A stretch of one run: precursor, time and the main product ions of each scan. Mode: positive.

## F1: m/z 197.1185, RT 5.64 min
    153.0697(77)
    154.0760(148)
    155.0840(558)
    156.0894(86)
    166.0777(53)
    168.0908(73)
    181.0872(270)
    182.0950(647)
    195.1002(53)
    197.1176(999)

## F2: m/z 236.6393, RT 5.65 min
    120.0799(30)
    165.0718(43)
    166.0784(55)
    167.0755(25)
    182.0959(430)
    183.1024(999)
    184.1063(180)
    196.1152(32)
    197.1166(153)
    199.1150(25)

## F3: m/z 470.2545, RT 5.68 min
    183.1025(100)
    196.1107(76)
    197.1179(999)
    198.1222(167)
    470.2524(30)

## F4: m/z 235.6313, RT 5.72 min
    163.0625(44)
    166.0750(64)
    169.0900(55)
    181.0889(43)
    182.0962(204)
    183.1022(999)
    184.1048(110)
    196.1111(57)
    197.1181(333)
    198.1233(66)

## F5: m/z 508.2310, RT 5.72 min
    183.0989(146)
    197.1177(572)
    211.0966(66)
    211.1404(65)
    219.0765(64)
    239.1587(72)
    271.2482(59)
    506.2166(404)
    506.3325(57)
    508.2294(999)

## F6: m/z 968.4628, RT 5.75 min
    120.0800(34)
    129.1043(24)
    136.0759(20)
    183.1029(24)
    210.0915(110)
    211.0979(999)
    212.1002(140)
    484.2334(152)
    485.2359(36)

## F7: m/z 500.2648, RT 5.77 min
    179.0926(27)
    182.0961(34)
    183.1023(321)
    184.0870(67)
    184.1014(48)
    224.1066(80)
    225.1130(999)
    226.1163(141)

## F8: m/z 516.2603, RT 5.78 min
    148.0758(821)
    149.0787(110)
    164.0702(146)
    179.0926(237)
    199.0977(739)
    241.1079(999)
    242.1112(171)
    274.1427(563)
    275.1474(95)
    276.1599(427)

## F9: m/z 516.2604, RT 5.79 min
    148.0758(861)
    164.0702(156)
    179.0922(281)
    183.1031(123)
    199.0974(773)
    225.1125(460)
    241.1081(999)
    242.1096(135)
    274.1440(559)
    276.1583(324)

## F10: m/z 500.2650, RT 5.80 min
    182.0954(21)
    183.1025(456)
    184.0875(109)
    185.0889(20)
    224.1063(55)
    225.1132(999)
    226.1166(225)

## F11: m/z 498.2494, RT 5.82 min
    182.0956(41)
    183.1027(404)
    184.0870(108)
    224.1067(107)
    225.1133(999)
    226.1162(133)

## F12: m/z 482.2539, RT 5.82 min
    196.1118(219)
    197.1182(999)
    198.1201(147)
    210.1266(116)
    211.0961(122)
    211.1337(914)
    212.1377(225)
    277.1803(52)
    467.2378(74)
    482.2538(452)

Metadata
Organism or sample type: Mus musculus
Instrument: impact
Study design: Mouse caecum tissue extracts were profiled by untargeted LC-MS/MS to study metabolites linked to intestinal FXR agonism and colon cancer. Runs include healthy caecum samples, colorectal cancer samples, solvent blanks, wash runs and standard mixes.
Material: caecum tissue
Extract: methanol-water (1:1)
Health: healthy
Method: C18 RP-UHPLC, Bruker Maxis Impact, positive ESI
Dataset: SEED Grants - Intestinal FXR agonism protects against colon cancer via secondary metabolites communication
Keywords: SEED Grants, Mouse, GNPS, Metabolomics
